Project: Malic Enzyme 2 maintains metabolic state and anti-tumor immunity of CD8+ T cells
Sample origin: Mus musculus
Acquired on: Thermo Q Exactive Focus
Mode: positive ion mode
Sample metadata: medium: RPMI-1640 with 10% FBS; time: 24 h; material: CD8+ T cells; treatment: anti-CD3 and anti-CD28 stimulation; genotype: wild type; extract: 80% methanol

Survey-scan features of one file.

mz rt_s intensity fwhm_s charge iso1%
228.269 198 3.8e5 12 - -
432.420 198 2.8e5 11 1 42
327.202 198 2.8e5 20 - -
232.937 198 1.6e5 13 - -
542.671 198 1.6e5 14 - -
418.404 198 1.5e5 9 - -
84.081 198 1.4e5 28 - -
361.327 198 1.3e5 25 - -
188.176 199 1.1e6 20 - -
107.967 199 9.9e5 26 - -
432.280 199 9.3e5 20 1 17
388.254 199 8.6e5 21 1 18
344.228 199 6.5e5 21 1 17
248.237 199 5.1e5 11 1 18
300.202 199 4.4e5 23 - -
277.922 199 3.4e5 16 - -
560.328 199 3.1e5 16 - -
545.350 199 2.7e5 14 - -
516.302 199 2.1e5 17 - -
518.819 199 1.6e5 9 - -
474.290 199 1.2e5 11 - -
250.941 199 1.2e5 6 - -
447.877 199 1.2e5 12 - -
192.944 200 3.0e5 17 - -
100.076 200 2.7e5 49 - -
101.071 200 2.4e5 44 - -
362.900 200 2.4e5 14 - -
353.146 200 2.3e5 14 - -
302.244 200 2.1e5 14 - -
172.144 200 1.3e5 43 - -
317.915 200 1.3e5 11 - -
187.144 200 1.1e5 28 - -
195.123 201 8.0e5 43 1 10
144.927 201 2.1e5 18 - -
532.125 202 1.8e6 13 1 24
456.126 202 7.9e5 14 1 21
554.106 202 3.1e5 15 - -
174.185 202 2.7e5 63 - -
186.995 202 2.3e5 33 - -
478.108 202 1.7e5 14 - -
576.089 202 1.4e5 7 - -
472.276 202 1.3e5 17 - -
72.081 202 1.2e6 21 - -
104.992 202 1.1e6 30 - -
239.149 202 8.5e5 39 1 13
158.165 202 4.6e5 22 - -
89.107 202 3.9e5 24 - -
219.110 202 3.2e5 26 - -
250.903 202 2.1e5 10 - -
335.881 202 1.5e5 13 - -
285.229 202 1.4e5 16 - -
217.105 203 5.7e5 20 - -
98.975 203 3.8e5 15 - -
177.002 203 2.4e5 6 - -
200.023 203 2.1e5 13 - -
97.991 203 1.8e5 21 - -
249.157 203 1.7e5 18 - -
180.978 203 1.7e5 17 - -
167.154 203 1.7e5 10 - -
371.228 203 1.5e5 20 - -
132.102 203 1.2e5 42 - -
140.002 204 2.4e6 17 1 5
181.028 204 1.3e6 17 1 6
158.013 204 9.7e5 17 - -
227.175 204 9.6e5 35 1 15
340.260 204 5.5e5 27 - -
165.051 204 4.9e5 17 - -
283.175 204 4.6e5 22 - -
200.237 204 3.5e5 12 1 20
173.079 204 3.0e5 20 - -
142.035 204 2.4e5 18 - -
223.884 204 1.9e5 10 - -
256.176 204 1.9e5 22 - -
165.926 204 1.7e5 13 - -
186.222 204 1.7e5 12 - -
90.526 204 1.4e5 18 - -
133.086 204 1.3e5 35 - -
124.024 204 1.3e5 12 - -
116.986 204 1.2e5 10 - -
199.039 204 1.2e5 10 - -
310.859 204 1.2e5 7 - -
360.324 205 5.1e5 29 - -
122.081 205 4.6e5 41 - -
118.086 205 2.8e5 36 - -
248.002 205 1.4e5 17 - -
537.260 205 1.4e5 15 - -
161.024 206 9.2e5 12 - -
239.001 206 5.0e5 10 - -
298.097 206 2.9e5 15 - -
123.941 206 2.3e5 26 - -
281.843 206 1.8e5 9 - -
308.862 206 1.6e5 8 - -
453.344 206 1.4e5 25 - -
225.881 206 1.2e5 10 - -
111.067 206 1.1e5 24 - -
89.071 207 1.9e5 72 - -
151.097 208 2.6e5 48 - -
283.840 208 1.6e5 10 - -
184.003 208 1.5e5 23 - -
199.009 208 1.2e5 14 - -
341.263 209 1.2e5 14 - -
123.055 210 1.3e6 15 1 7
393.159 210 3.0e5 8 1 21
125.071 210 1.8e5 32 - -
337.143 210 1.8e5 29 - -
104.071 211 1.8e5 47 - -
367.133 211 1.3e5 12 - -
202.107 211 1.1e5 27 - -
379.070 212 4.0e5 9 1 21
96.922 212 3.5e5 18 - -
464.283 212 2.7e5 8 - -
307.111 212 2.4e5 9 - -
189.069 212 1.5e5 9 - -
121.032 212 1.4e5 11 - -
98.919 212 1.2e5 16 - -
373.062 213 7.0e5 8 1 18
114.037 213 3.2e5 9 - -
352.133 213 2.7e5 9 - -
380.164 213 1.5e5 8 - -
517.331 213 1.5e5 7 - -
314.779 213 1.1e5 13 - -
156.069 213 1.1e5 9 - -
138.058 213 1.1e5 11 - -
318.300 214 6.7e5 7 1 20
353.091 214 2.8e5 7 - -
347.083 214 2.5e5 5 - -
367.180 214 1.5e5 5 - -
284.295 214 1.5e5 12 - -
254.212 214 1.5e5 7 - -
274.284 214 1.2e5 4 - -
170.118 214 1.1e5 18 - -
282.279 214 1.0e6 12 - -
331.109 214 9.3e5 6 1 15
256.821 214 2.8e5 14 - -
120.011 214 2.4e5 14 - -
219.047 214 2.3e5 83 - -
189.058 214 2.1e5 8 - -
196.865 214 1.9e5 16 - -
229.050 214 1.8e5 7 - -
258.818 214 1.2e5 15 - -
245.175 214 1.2e5 19 - -
173.133 214 1.1e5 15 - -
244.191 215 2.0e6 6 1 15
80.948 215 1.4e6 19 - -
266.173 215 1.1e6 4 1 15
82.945 215 4.6e5 20 - -
198.185 215 4.4e5 7 - -
426.358 215 3.3e5 6 1 24
302.244 215 2.6e5 6 - -
180.175 215 2.5e5 6 - -
198.862 215 2.0e5 16 - -
254.824 215 2.0e5 14 - -
165.021 215 1.4e5 8 - -
472.304 215 1.2e5 6 - -
140.904 215 1.2e5 16 - -
321.315 215 1.1e5 11 - -
181.159 215 1.1e5 7 - -
208.170 215 1.1e5 18 - -
400.342 216 8.9e5 6 1 28
482.324 216 5.7e5 6 1 26
438.298 216 2.2e5 6 - -
138.907 216 1.6e5 13 - -
701.560 216 1.6e5 6 - -
398.326 216 1.4e5 6 - -
480.309 216 1.3e5 6 - -
466.329 216 1.1e5 5 - -
544.339 217 1.3e5 6 - -
524.371 218 1.1e6 6 1 30
450.322 218 1.9e5 6 - -
432.311 218 1.9e5 6 - -
410.327 218 1.1e5 5 - -
496.340 219 1.7e6 6 1 23
281.096 219 6.5e5 7 1 12
262.238 219 5.8e5 7 1 17
522.356 219 5.5e5 6 1 25
414.300 219 3.9e5 6 1 28
454.293 219 3.2e5 6 - -
212.165 219 2.9e5 7 - -
194.081 219 2.5e5 8 - -
343.296 219 2.0e5 7 - -
372.311 219 1.5e5 6 - -
240.232 219 1.5e5 6 - -
532.124 220 2.3e6 6 1 25
456.126 220 1.2e6 6 1 22
332.331 220 5.8e5 4 1 24
382.441 220 5.3e5 6 1 29
353.117 220 4.2e5 8 1 16
584.357 220 2.7e5 8 2 41
234.206 220 2.7e5 6 - -
554.106 220 2.4e5 6 - -
281.295 220 2.4e5 6 - -
421.259 220 1.4e5 6 - -
301.285 220 1.3e5 4 - -
478.108 220 1.3e5 6 - -
401.262 220 1.2e5 5 - -
476.307 221 5.9e5 7 - -
520.333 221 5.3e5 7 1 27
564.359 221 4.9e5 7 1 28
156.984 221 4.1e5 12 - -
608.386 221 3.9e5 7 1 29
648.381 221 3.1e5 6 1 34
672.409 221 3.0e5 9 1 30
652.412 221 2.9e5 6 1 34
650.397 221 2.6e5 10 2 72
604.354 221 2.4e5 7 1 33
628.383 221 2.3e5 15 2 77
692.407 221 2.3e5 7 1 40
560.328 221 2.0e5 8 1 35
716.436 221 1.9e5 10 2 94
736.433 221 1.9e5 6 1 32
696.438 221 1.8e5 7 1 40
562.344 221 1.7e5 11 2 59
202.217 221 1.7e5 10 - -
158.981 221 1.5e5 11 - -
399.246 221 1.2e5 6 - -
432.280 222 5.8e5 10 - -
305.157 222 2.5e5 7 - -
694.423 222 2.3e5 11 2 66
115.957 222 1.6e5 12 - -
516.302 222 1.6e5 7 - -
606.872 222 1.4e5 10 - -
349.183 222 1.2e5 8 - -
261.131 223 4.2e5 11 1 10
760.462 223 1.1e5 9 - -
275.277 235 1.5e5 20 - -
104.107 236 1.1e6 12 - -
782.570 236 3.9e5 14 1 52
246.243 256 2.1e5 14 - -
104.107 257 1.7e6 26 - -
290.269 257 1.4e5 11 - -
156.138 258 1.3e5 17 - -
189.058 261 1.3e5 121 - -
218.211 264 1.3e5 23 - -
104.107 266 1.8e6 29 - -
86.096 266 5.4e5 205 - -
105.110 270 1.3e5 49 - -
854.569 271 1.7e5 12 - -
858.601 272 9.1e5 15 1 53
886.632 272 2.4e5 15 1 53
857.589 273 1.5e5 16 - -
766.539 273 1.2e5 32 - -
175.087 273 1.2e5 24 - -
740.523 273 1.1e5 36 - -
856.585 276 2.6e5 14 - -
860.615 277 2.6e5 16 1 56
832.585 278 1.1e6 14 1 54
830.569 279 5.6e5 12 1 44
818.606 279 1.5e5 13 1 49
724.529 280 1.4e5 40 - -
834.601 281 1.4e6 13 1 55
796.619 281 1.1e5 18 - -
792.591 282 2.8e5 13 1 51
766.575 282 1.5e5 16 1 62
806.570 283 2.3e6 12 1 50
794.606 283 6.8e5 15 1 57
804.552 283 3.1e5 14 1 53
89.843 283 2.6e5 14 - -
794.571 283 2.6e5 17 1 47
89.954 283 1.3e5 12 - -
90.067 283 1.2e5 8 - -
797.589 284 1.2e5 12 - -
780.554 286 1.2e6 12 1 51
86.952 286 5.0e5 13 - -
87.064 286 2.5e5 13 - -
520.333 286 1.9e5 31 - -
768.590 287 6.6e5 14 1 50
796.586 287 1.9e5 13 - -
768.555 289 3.6e5 13 1 46
358.368 292 2.8e5 22 - -
784.583 293 2.0e6 17 1 52
754.538 293 5.9e5 13 1 49
712.529 294 1.4e5 12 1 38
104.107 295 1.7e6 5 - -
786.602 295 6.3e5 17 1 51
756.554 297 5.8e5 13 1 51
382.441 297 3.4e5 57 - -
84.286 297 1.5e5 14 - -
330.337 298 1.5e5 20 - -
744.590 299 1.4e5 16 1 45
760.586 300 1.5e6 18 1 46
730.538 301 4.3e5 14 - -
746.570 301 2.0e5 14 1 42
744.555 301 1.3e5 14 1 53
732.554 303 1.9e6 15 1 44
731.542 303 2.5e5 12 - -
874.552 306 1.4e5 12 - -
704.523 307 2.9e5 15 1 48
718.540 307 2.0e5 51 - -
142.134 307 1.2e5 37 - -
706.539 311 3.6e5 14 1 47
332.331 311 2.4e5 39 - -
214.253 311 1.8e5 44 - -
735.574 311 1.1e5 18 1 60
678.507 314 1.2e5 11 - -
79.230 314 4.8e5 74 - -
664.528 314 1.1e5 16 1 39
274.274 321 3.3e5 19 1 21
305.303 327 5.2e5 38 - -
383.444 332 1.1e5 12 - -
104.107 335 2.0e6 73 - -
177.043 335 1.9e6 96 - -
564.359 335 1.2e5 25 - -
179.041 345 1.9e6 102 - -
179.041 350 2.0e6 5 - -
820.073 350 1.2e5 7 - -
202.180 354 1.5e6 46 1 11
220.060 356 2.2e5 23 - -
108.081 356 1.2e5 166 - -
179.041 356 1.9e6 5 - -
219.057 358 1.7e6 23 - -
98.071 358 5.1e5 5 - -
879.546 359 1.2e5 34 - -
819.739 362 2.4e5 62 - -
304.300 365 2.2e6 25 - -
124.087 367 3.4e5 14 - -
821.737 367 1.6e5 42 - -
79.230 371 5.7e5 57 - -
416.556 372 2.7e5 209 - -
871.578 372 2.1e5 175 - -
179.041 373 2.0e6 21 - -
878.546 377 1.4e5 95 - -
818.408 378 1.5e5 14 - -
179.041 383 2.1e6 6 - -
104.107 383 1.8e6 16 - -
791.574 383 1.5e5 46 - -
909.741 384 1.3e5 37 - -
179.041 388 2.1e6 5 - -
79.230 388 6.0e5 23 - -
552.541 388 1.2e5 13 - -
550.562 388 1.1e5 70 - -
104.107 389 2.0e6 11 - -
741.566 392 1.7e5 37 - -
281.295 393 1.5e5 14 - -
717.560 393 1.3e5 47 - -
97.076 394 1.5e5 27 - -
737.572 397 1.3e5 8 - -
258.279 398 1.9e5 19 - -
908.078 399 2.4e5 38 - -
822.068 399 1.2e5 8 - -
730.069 401 1.4e5 25 - -
909.409 402 2.8e5 151 - -
79.119 405 1.5e5 129 - -
553.557 406 3.0e5 179 - -
907.412 406 2.4e5 14 - -
870.579 406 1.5e5 87 - -
910.741 407 2.4e5 121 - -
179.041 409 2.2e6 27 - -
79.230 409 6.3e5 34 - -
906.746 409 1.4e5 69 - -
556.054 409 7.8e5 207 - -
170.081 410 1.9e6 31 - -
152.071 411 3.5e5 27 - -
730.735 411 1.5e5 15 - -
880.066 415 1.3e5 20 - -
86.060 416 4.1e5 71 - -
171.084 417 1.9e5 34 - -
739.569 418 2.2e5 75 - -
230.248 419 8.4e5 22 1 15
443.058 422 2.3e5 155 - -
712.549 422 1.3e5 13 - -
666.055 422 1.3e5 150 - -
874.576 423 3.2e5 166 - -
557.533 423 1.6e5 55 - -
202.180 424 7.3e5 36 1 13
311.549 426 3.4e5 191 - -
605.063 427 8.7e5 221 - -
908.743 427 3.0e5 102 - -
912.072 428 1.5e5 30 - -
555.536 429 2.6e5 178 - -
868.082 430 1.2e5 24 - -
392.052 432 2.1e5 36 - -
879.067 433 2.7e5 146 - -
792.572 433 1.4e5 19 - -
817.742 433 1.2e5 18 - -
877.572 435 1.6e5 23 - -
910.075 441 2.9e5 140 - -
422.547 441 1.7e5 51 - -
553.059 442 2.4e6 216 - -
872.577 442 2.8e5 155 - -
419.552 443 7.4e5 211 - -
742.564 443 1.4e5 46 - -
393.050 445 4.7e5 201 - -
912.737 445 1.1e5 11 - -
821.071 446 3.9e5 178 - -
820.405 446 1.8e5 76 - -
911.406 446 1.7e5 58 - -
875.551 446 1.7e5 35 - -
330.337 446 1.2e5 35 - -
869.081 448 3.6e5 177 - -
717.542 448 2.4e5 128 - -
731.400 448 1.8e5 12 - -
252.069 450 3.0e5 83 - -
822.402 450 1.7e5 12 - -
818.407 450 1.6e5 15 - -
872.077 451 1.7e6 214 - -
358.368 451 2.8e5 24 - -
732.066 451 1.4e5 8 - -
878.068 452 5.3e5 190 - -
313.546 453 2.4e5 149 - -
578.562 453 1.2e5 17 - -
